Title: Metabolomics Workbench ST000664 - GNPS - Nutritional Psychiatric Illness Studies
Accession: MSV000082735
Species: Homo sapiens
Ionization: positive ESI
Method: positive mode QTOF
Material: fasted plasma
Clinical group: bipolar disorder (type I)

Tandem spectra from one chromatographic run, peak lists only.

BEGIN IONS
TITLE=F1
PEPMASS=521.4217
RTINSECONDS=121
503.4060 100
521.4206 97
401.1986 45
467.3880 38
473.2660 23
405.3820 18
195.0408 17
510.3533 17
461.1959 13
184.0751 13
414.7602 12
161.1319 11
485.3934 11
504.2519 9
END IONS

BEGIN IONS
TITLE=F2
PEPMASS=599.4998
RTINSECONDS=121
319.1952 100
599.4934 100
59.0631 17
337.2090 10
END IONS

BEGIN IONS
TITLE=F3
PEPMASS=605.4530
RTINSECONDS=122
325.2101 100
217.0160 59
411.0450 47
587.4338 10
59.0642 5
293.2186 4
325.2470 3
END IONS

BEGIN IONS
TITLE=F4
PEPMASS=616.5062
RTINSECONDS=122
416.2558 100
417.2581 93
415.2515 37
133.0860 32
177.1134 26
599.4619 24
557.2747 23
554.3079 16
89.0606 16
135.0950 11
451.2238 10
534.3350 10
372.2302 9
372.2493 9
END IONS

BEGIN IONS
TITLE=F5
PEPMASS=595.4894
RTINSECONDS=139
577.4789 100
595.4853 66
401.1932 52
559.4750 52
560.4737 24
391.3596 19
405.3739 18
339.2491 14
435.3483 11
279.2274 10
542.4673 10
535.4554 9
523.4471 6
457.3533 6
END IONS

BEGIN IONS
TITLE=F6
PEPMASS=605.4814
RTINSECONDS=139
605.4829 100
411.0469 39
217.0175 35
59.0634 10
504.2000 10
339.2486 8
489.2114 6
588.3506 5
342.3138 4
587.4499 4
570.4497 4
459.3746 3
485.2861 2
195.0398 2
END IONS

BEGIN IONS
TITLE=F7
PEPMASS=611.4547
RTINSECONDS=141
295.1927 100
551.4351 80
611.4481 21
576.4703 21
313.2019 19
594.4759 16
355.2158 12
558.4595 10
278.2199 3
279.2350 3
491.2284 3
404.3617 3
569.4486 3
280.2358 2
END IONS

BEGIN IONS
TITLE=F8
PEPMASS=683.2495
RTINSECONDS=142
683.2516 100
427.0099 96
445.0208 26
324.9034 14
232.9780 6
342.9189 5
427.0593 3
489.3587 3
544.1911 2
647.2870 2
563.2849 2
END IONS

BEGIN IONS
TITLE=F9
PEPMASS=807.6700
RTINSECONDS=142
551.4344 100
295.1950 69
807.6731 60
613.4363 17
313.2067 16
747.4608 13
491.2361 13
569.4525 12
490.2200 10
747.3445 8
489.2272 6
613.3950 3
195.0425 3
490.2289 3
END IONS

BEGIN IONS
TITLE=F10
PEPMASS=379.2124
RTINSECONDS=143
217.0154 100
149.0273 60
149.0188 40
214.9527 31
319.2003 30
249.0767 20
249.0578 16
101.0614 13
196.9451 12
71.0875 7
258.9516 7
END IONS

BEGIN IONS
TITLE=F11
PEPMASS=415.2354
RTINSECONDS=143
295.1934 100
355.2164 30
313.2040 25
119.0848 8
296.1936 7
303.0830 5
331.2226 2
END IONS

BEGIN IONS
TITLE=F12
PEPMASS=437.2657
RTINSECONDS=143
377.2000 100
295.1938 74
59.0623 28
313.2049 24
420.2828 13
395.2114 12
256.9586 11
437.2678 11
420.3098 9
339.2960 9
377.2282 9
265.2500 8
357.3115 7
355.2842 7
END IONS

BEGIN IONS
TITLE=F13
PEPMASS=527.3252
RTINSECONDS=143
195.0359 100
509.3655 27
116.9676 16
454.1267 14
328.2042 13
186.0777 13
510.1706 11
311.2305 8
59.0623 8
184.0717 7
510.4083 7
185.0742 7
327.2048 6
311.2567 6
END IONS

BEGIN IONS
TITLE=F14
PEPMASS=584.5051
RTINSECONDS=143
371.2281 100
133.0857 25
177.1119 15
567.4469 13
89.0601 11
327.2011 5
221.1379 4
283.1734 3
265.1650 2
END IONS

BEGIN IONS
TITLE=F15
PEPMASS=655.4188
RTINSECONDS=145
655.4212 100
461.3614 7
59.0651 5
579.5134 5
377.2678 4
595.2524 4
633.4406 3
59.0605 3
411.0412 2
301.2102 2
295.1866 2
637.3931 1
595.2043 1
553.4667 1
END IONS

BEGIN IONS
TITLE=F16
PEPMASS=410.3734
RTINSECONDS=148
149.0232 100
410.3739 73
393.2259 40
59.0625 38
261.1461 11
167.0341 10
115.0761 9
279.1567 7
393.3347 7
328.2304 6
393.1685 5
217.0249 5
71.0884 4
113.1336 4
END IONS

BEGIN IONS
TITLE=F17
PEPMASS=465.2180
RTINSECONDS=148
331.1455 100
235.1485 84
220.1246 30
223.1497 19
313.1412 17
237.1606 14
119.0876 11
281.1055 11
225.0692 10
234.1394 6
361.2055 5
236.1221 4
208.1206 4
448.3296 4
END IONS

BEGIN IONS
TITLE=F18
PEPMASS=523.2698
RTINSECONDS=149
523.2691 100
403.2099 20
59.0627 14
505.4299 9
463.2220 7
195.0360 3
463.2696 3
184.0690 3
321.2036 2
487.4085 2
235.1483 2
487.3851 2
211.1685 2
331.1530 1
END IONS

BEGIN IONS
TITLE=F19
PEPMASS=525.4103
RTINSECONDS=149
184.0730 100
507.3619 54
185.0761 29
104.1075 23
124.9994 6
342.3083 6
105.1106 6
86.0972 4
523.6929 4
448.2874 3
258.1100 2
END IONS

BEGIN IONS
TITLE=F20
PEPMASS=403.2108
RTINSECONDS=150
403.2113 100
321.2089 16
343.2015 16
107.0863 2
321.2302 2
59.0672 1
79.0633 1
209.0793 1
END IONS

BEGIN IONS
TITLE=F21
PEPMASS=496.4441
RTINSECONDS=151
283.1750 100
479.3932 31
133.0862 23
89.0608 14
177.1121 14
239.1495 3
195.1236 3
184.0716 3
END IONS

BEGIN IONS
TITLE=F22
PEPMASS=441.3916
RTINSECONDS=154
321.2106 100
381.2304 22
339.2210 13
322.2141 4
405.3708 3
END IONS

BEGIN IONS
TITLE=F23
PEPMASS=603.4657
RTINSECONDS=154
321.2101 100
603.4642 81
339.2195 15
END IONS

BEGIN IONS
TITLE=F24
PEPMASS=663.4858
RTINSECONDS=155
321.2086 100
603.4655 83
339.2220 14
381.2340 11
380.2464 2
END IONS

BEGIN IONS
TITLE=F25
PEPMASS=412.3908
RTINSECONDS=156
218.0203 100
412.3887 99
217.0172 93
59.0625 58
232.9846 26
293.0078 17
353.2581 14
327.2286 9
100.1137 8
376.3259 7
395.2716 5
353.2794 5
311.2404 3
149.0237 3
END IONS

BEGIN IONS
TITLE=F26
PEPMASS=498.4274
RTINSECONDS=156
498.4255 100
285.1797 32
284.1787 26
481.4001 21
283.1760 15
89.0612 9
372.9727 8
133.0854 8
134.0891 5
177.1144 5
199.1694 4
344.9395 4
178.1145 4
480.3551 3
END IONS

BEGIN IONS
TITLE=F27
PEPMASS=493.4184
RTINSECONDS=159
493.4169 100
59.0625 16
476.2985 10
420.2408 10
364.1709 9
308.1156 7
476.3760 6
476.2812 4
252.0514 3
195.0351 3
433.2332 2
419.2302 2
476.3211 2
251.0448 2
END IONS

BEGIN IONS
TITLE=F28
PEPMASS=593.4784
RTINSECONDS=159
558.4583 100
593.4722 96
576.4657 59
575.4595 35
404.3623 13
540.4464 12
390.3439 10
403.3552 10
462.3633 10
522.4326 7
279.2335 7
540.4755 5
277.2188 5
380.3084 4
END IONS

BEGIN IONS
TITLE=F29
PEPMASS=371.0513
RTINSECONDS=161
371.0555 100
195.0371 65
310.9979 52
116.9694 44
329.0042 37
354.3431 17
355.0727 10
88.9362 7
336.3137 7
268.9312 6
184.8571 5
134.9834 4
59.0651 4
71.0881 3
END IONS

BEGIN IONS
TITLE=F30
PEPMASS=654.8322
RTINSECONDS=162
637.3024 100
581.2411 64
638.3082 54
582.2461 20
525.1790 19
337.0229 7
393.0866 6
526.1818 5
469.1172 4
END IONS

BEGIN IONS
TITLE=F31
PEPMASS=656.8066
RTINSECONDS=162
639.3102 100
583.2454 42
637.2982 41
581.2399 16
640.3112 14
582.2492 10
527.1844 8
656.8100 8
525.1779 5
654.3295 5
526.1822 5
584.2507 5
638.3019 3
337.0238 3
END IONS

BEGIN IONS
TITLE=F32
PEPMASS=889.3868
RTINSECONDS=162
253.0891 100
195.0359 30
695.3553 27
889.3779 21
59.0628 5
END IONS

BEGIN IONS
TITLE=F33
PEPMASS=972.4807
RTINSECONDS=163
637.3035 100
654.3282 22
581.2407 17
972.4773 15
END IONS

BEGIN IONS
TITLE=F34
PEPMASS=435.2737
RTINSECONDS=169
353.2655 100
435.2706 27
375.2482 18
104.9919 9
301.2077 6
END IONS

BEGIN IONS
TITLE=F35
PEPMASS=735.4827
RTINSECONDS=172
735.4821 100
699.5067 28
625.4670 28
295.1934 20
369.2287 12
387.2390 11
405.2035 9
353.2668 7
607.4654 6
581.2531 4
313.2036 3
525.1810 3
673.4371 3
607.4492 3
END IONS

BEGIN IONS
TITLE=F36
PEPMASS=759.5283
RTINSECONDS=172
759.5377 100
429.2523 78
699.5020 31
295.1960 27
625.4637 11
369.2289 9
313.2046 6
387.2434 6
184.0717 5
607.4607 4
447.2632 3
371.0607 3
461.2764 3
185.0809 2
END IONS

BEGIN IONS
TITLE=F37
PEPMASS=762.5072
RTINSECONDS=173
762.5016 100
432.2260 57
295.1924 22
700.5121 9
369.2327 8
699.5167 6
313.2014 5
699.4908 5
625.4684 4
626.4786 4
387.2317 3
607.4695 3
663.4574 3
608.4515 2
END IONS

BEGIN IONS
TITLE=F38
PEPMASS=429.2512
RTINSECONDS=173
295.1934 100
429.2545 74
313.2047 14
369.2285 12
371.0537 3
351.2154 2
END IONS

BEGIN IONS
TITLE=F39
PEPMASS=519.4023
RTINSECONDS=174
519.4004 100
325.2721 31
239.1605 23
303.2342 7
217.0179 2
195.0340 2
501.4086 2
59.0639 1
459.2444 1
237.1447 1
460.2564 1
295.1900 1
429.2502 1
369.2339 1
END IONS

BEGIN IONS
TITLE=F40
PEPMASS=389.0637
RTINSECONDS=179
195.0357 100
116.9678 28
371.0537 20
389.0632 6
134.9777 5
152.9889 2
END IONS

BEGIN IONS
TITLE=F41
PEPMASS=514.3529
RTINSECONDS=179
514.3507 100
205.1227 28
219.1741 17
149.0595 16
455.2625 11
321.2152 10
385.2008 9
261.1868 7
329.1342 6
395.2450 6
163.1092 5
107.0494 5
441.2593 5
199.1678 4
END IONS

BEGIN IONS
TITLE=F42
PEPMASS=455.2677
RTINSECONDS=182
321.2096 100
455.2691 72
395.2539 20
339.2282 15
335.2332 13
397.3170 4
414.2906 3
339.2100 3
261.1075 3
END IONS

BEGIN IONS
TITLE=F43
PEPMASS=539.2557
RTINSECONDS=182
539.2534 100
159.0798 39
175.0170 31
522.4274 27
184.0756 23
483.1740 21
231.0779 21
131.0803 15
522.4031 13
521.3779 13
504.4093 13
321.2101 10
184.0664 9
133.0650 9
END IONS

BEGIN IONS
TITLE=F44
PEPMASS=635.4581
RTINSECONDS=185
635.4536 100
355.2130 17
59.0614 3
337.2018 3
633.4240 2
553.2626 2
373.2218 2
383.3109 1
353.2701 1
319.1987 1
373.2382 1
END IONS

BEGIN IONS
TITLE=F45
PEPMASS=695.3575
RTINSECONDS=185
695.3586 100
635.4579 25
580.5273 12
59.0617 9
635.4180 3
355.2116 2
635.2404 2
657.4364 2
355.2324 1
END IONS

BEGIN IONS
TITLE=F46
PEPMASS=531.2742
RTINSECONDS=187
531.2711 100
119.0853 54
263.1252 10
133.0650 9
397.2045 8
411.1811 6
307.1157 5
157.1020 2
235.1499 2
237.1570 2
91.0522 1
111.0482 1
217.1211 1
279.1212 1
END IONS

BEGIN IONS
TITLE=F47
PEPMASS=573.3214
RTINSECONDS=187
573.3144 100
217.0192 66
161.1317 34
195.0343 18
119.0872 13
379.2823 11
133.0982 9
511.1754 7
411.0435 6
133.0677 5
175.1131 4
553.2199 3
455.2681 3
397.1902 3
END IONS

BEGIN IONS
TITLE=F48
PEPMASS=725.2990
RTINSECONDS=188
195.0348 100
725.3066 28
621.0384 14
116.9660 7
427.0192 5
603.0343 5
337.0378 3
321.2098 3
END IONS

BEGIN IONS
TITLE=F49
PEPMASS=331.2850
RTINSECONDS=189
313.2772 100
273.0129 68
331.2824 43
91.0528 30
239.2444 30
150.0244 23
206.0854 19
314.1418 17
314.1626 15
301.1790 15
257.2413 14
205.0827 12
116.9613 10
85.1005 9
END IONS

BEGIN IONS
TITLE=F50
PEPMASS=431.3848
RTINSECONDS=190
237.0821 100
195.0350 65
116.9689 19
321.2025 12
152.9951 4
165.0901 4
59.0633 4
134.9810 3
371.0545 3
413.3308 3
311.2999 2
395.2503 2
END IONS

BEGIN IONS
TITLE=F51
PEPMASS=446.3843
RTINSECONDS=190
446.3817 100
309.2097 52
59.0624 46
428.3500 31
299.2583 25
281.2449 19
429.3680 12
263.2307 10
411.3196 9
411.3483 9
411.3798 9
429.2940 6
383.2455 6
164.0685 6
END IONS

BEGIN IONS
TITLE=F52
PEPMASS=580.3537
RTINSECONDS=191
195.0344 100
116.9656 9
562.4922 9
544.4959 6
562.4685 5
545.4083 5
545.4531 4
387.3232 3
134.9855 3
318.9360 3
563.4126 3
223.8852 2
185.1120 2
59.0624 2
END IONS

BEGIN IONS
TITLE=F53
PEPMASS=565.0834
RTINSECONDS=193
371.0561 100
195.0363 28
329.0103 12
268.9471 6
353.0384 4
310.9966 3
116.9687 3
END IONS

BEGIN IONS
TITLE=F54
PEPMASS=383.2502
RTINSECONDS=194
323.2242 100
383.2543 29
341.2355 21
309.2077 3
324.2308 3
END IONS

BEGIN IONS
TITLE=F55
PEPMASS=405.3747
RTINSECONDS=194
323.2229 100
345.2192 24
195.0361 17
388.3200 16
59.0626 15
314.2793 10
307.2577 10
341.2397 8
67.0570 6
335.2888 5
165.1611 4
213.1663 4
341.2551 4
260.2086 3
END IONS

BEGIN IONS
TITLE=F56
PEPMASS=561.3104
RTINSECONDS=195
217.0162 100
561.3043 27
367.2794 9
501.2755 4
END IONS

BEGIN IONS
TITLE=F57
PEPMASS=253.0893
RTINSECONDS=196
195.0360 100
116.9682 64
59.0627 36
253.0903 11
134.9783 5
88.9367 3
152.9901 2
114.9536 2
END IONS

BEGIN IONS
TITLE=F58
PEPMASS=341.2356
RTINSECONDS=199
323.2237 100
323.2445 23
152.0569 15
165.0718 9
305.0762 9
247.0599 8
229.0536 6
251.0490 4
153.0753 3
END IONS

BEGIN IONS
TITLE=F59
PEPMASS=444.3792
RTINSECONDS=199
444.3794 100
59.0627 91
324.2274 28
323.2256 9
384.2491 8
310.2156 8
342.2392 7
309.2093 3
341.2364 2
100.1140 2
383.2455 2
END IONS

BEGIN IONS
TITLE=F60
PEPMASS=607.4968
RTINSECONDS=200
323.2254 100
607.4983 90
341.2393 18
413.2636 12
217.0166 8
547.2470 3
59.0625 2
END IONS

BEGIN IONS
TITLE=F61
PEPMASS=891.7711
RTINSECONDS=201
607.4957 100
323.2247 71
891.7723 41
341.2384 11
787.4990 6
341.2231 6
766.4973 5
795.5074 4
873.5522 3
547.3204 2
END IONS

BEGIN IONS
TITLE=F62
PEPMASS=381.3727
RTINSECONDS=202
195.0401 100
345.3506 72
260.9619 67
323.2182 60
255.2369 36
238.9960 34
363.3566 32
321.2048 30
59.0605 26
109.1049 12
149.0175 7
END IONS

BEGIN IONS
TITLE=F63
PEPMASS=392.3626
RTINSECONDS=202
149.0242 100
150.0265 58
59.0627 45
392.3582 44
351.3087 36
234.2048 31
167.0312 17
250.2032 8
113.0584 7
168.0369 7
204.1937 6
280.1468 4
END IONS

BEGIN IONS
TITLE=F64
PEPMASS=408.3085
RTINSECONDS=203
250.1790 100
221.1759 95
149.0230 59
408.3129 53
266.1711 42
362.3038 39
81.0196 22
391.2910 18
206.1511 14
167.0338 12
294.1660 11
94.0279 10
164.1052 10
150.0907 8
END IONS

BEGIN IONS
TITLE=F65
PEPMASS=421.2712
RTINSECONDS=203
169.0262 100
421.2661 70
338.9690 30
326.0453 27
113.0024 22
256.9933 14
313.9977 14
321.1416 11
195.0356 8
323.2176 7
275.0102 7
256.9669 6
198.9606 6
343.0464 4
END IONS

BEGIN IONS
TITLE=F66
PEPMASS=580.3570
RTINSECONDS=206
195.0352 100
580.3558 32
562.4828 14
116.9667 9
415.3306 3
545.4789 3
527.4193 3
508.4599 3
152.9895 3
563.3762 2
545.4048 2
END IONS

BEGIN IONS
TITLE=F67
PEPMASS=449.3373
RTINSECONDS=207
449.3364 100
59.0628 95
414.3306 34
432.3362 23
255.0055 5
349.2541 4
413.3333 4
344.9587 4
98.1049 4
431.0177 4
344.9247 3
129.0528 3
386.9537 3
364.2153 2
END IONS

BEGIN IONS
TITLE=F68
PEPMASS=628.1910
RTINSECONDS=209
355.0674 100
371.1011 94
628.1939 68
587.2289 48
445.1187 36
281.0542 25
223.0634 20
341.0195 18
429.0855 14
266.9966 13
297.0851 9
207.0304 7
415.2558 7
195.0353 6
END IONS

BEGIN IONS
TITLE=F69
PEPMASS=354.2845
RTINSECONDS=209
354.2850 100
103.0752 58
175.1353 41
337.2237 15
59.0509 11
148.8902 9
294.0024 8
294.0266 7
337.2659 6
163.1302 5
87.0473 5
119.0684 5
119.0770 5
59.0602 4
END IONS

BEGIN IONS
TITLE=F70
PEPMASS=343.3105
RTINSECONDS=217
343.3134 100
240.2387 14
238.9994 12
57.0742 10
59.0589 9
163.0700 6
105.0330 5
163.0850 2
72.0939 1
END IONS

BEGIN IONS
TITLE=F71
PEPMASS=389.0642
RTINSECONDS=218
195.0354 100
116.9676 28
371.0542 19
389.0628 7
134.9774 4
END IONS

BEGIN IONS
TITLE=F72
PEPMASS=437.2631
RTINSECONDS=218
59.0612 100
419.3578 55
195.0361 34
401.3376 32
256.9599 26
59.0728 19
201.0466 15
221.2316 8
END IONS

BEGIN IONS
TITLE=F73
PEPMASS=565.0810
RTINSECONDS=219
371.0531 100
195.0341 31
329.0087 11
565.0745 10
310.9968 6
116.9702 4
353.0418 4
268.9517 2
END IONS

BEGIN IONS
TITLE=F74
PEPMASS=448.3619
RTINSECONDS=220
413.3225 100
341.3035 88
448.3622 65
431.3354 61
129.0531 12
267.2610 11
395.3060 10
253.0900 9
254.0923 8
195.0355 8
383.3175 7
59.0650 4
123.1171 4
57.0372 4
END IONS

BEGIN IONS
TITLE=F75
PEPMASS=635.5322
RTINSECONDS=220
635.5322 100
501.2967 72
59.0623 27
501.2725 26
501.2819 17
575.3099 12
441.2923 5
END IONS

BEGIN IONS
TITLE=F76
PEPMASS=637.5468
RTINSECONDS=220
581.2383 100
637.5478 66
525.1876 25
457.2783 12
503.2857 10
59.0601 9
323.2206 7
393.0823 7
601.4252 7
577.2139 7
577.2546 7
576.4126 7
279.0886 6
337.0364 5
END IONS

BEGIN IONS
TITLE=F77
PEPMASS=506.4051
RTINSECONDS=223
397.3305 100
471.3640 77
341.3047 54
359.3121 38
506.4060 36
489.3730 34
355.2852 11
187.0954 10
113.0586 9
267.2709 8
131.0703 5
267.2591 5
341.2723 4
471.2478 3
END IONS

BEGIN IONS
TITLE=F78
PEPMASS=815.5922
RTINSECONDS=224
457.2820 100
815.5873 91
755.5627 44
323.2248 24
681.5316 10
397.2615 10
663.5209 10
415.2716 6
341.2350 5
END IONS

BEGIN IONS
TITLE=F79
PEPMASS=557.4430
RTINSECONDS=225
378.2893 100
557.4415 63
323.2267 18
415.2724 9
245.1588 8
341.2375 6
223.0493 5
397.2574 5
341.3015 3
131.0017 3
377.0759 2
END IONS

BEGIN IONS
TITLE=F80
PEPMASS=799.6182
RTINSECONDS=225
441.3045 100
739.5935 74
799.6075 67
665.5568 25
381.2981 13
399.2911 9
440.9823 8
175.0466 7
647.5310 4
423.2922 3
726.2499 3
307.2421 3
441.0728 3
END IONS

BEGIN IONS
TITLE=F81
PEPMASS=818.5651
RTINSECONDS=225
818.5652 100
460.2569 81
323.2248 19
397.2615 7
755.5686 5
341.2350 3
478.2659 3
681.5391 2
415.2714 2
756.5793 2
663.5175 2
END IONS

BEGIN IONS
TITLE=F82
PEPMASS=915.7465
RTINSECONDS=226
557.4406 100
378.2893 45
736.5989 22
557.9469 3
END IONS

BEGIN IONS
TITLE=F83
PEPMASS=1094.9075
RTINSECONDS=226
557.4433 100
736.6002 32
378.2906 20
915.7496 8
377.3402 3
376.3487 3
359.3195 3
557.9421 3
360.3183 3
END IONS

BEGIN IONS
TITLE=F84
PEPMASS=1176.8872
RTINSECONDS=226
818.5642 100
460.2592 16
756.5723 15
755.5681 9
1176.8730 6
END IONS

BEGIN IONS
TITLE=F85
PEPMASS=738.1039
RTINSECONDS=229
378.7906 100
558.4459 89
558.9449 68
379.2927 67
361.3196 46
378.2882 46
360.3154 44
377.3450 37
378.3477 36
343.3113 33
342.3100 31
557.9423 31
341.3090 26
379.3510 23
END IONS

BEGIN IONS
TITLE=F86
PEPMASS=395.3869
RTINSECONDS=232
59.0625 100
201.0438 93
195.0376 26
377.3699 19
60.0667 14
294.0175 12
335.0488 12
140.9862 12
195.1229 8
98.9379 8
378.2529 7
219.0554 7
293.0052 7
148.8895 6
END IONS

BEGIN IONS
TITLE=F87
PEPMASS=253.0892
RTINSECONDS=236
195.0357 100
116.9680 52
59.0628 39
253.0885 14
134.9770 6
152.9878 3
114.9521 2
88.9374 2
END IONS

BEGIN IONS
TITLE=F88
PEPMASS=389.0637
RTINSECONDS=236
195.0359 100
116.9683 27
371.0537 21
389.0606 7
134.9778 4
152.9890 2
END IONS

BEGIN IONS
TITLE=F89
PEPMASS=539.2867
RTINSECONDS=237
479.2639 100
405.2269 29
59.0638 17
495.2137 5
371.0575 5
END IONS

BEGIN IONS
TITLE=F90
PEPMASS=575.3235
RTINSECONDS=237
217.0165 100
575.3219 48
558.4628 21
495.2294 10
413.2605 8
280.2449 6
374.9485 5
323.2292 5
557.4507 4
515.3259 4
381.3086 4
321.2416 3
558.4341 2
558.4875 2
END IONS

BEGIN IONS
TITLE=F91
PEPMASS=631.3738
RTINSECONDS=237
631.3677 100
59.0636 33
357.0771 33
358.0612 26
253.0889 20
342.0147 15
374.1032 13
225.0539 12
344.0157 10
195.0285 10
374.1192 9
282.0529 9
224.0692 8
373.0897 8
END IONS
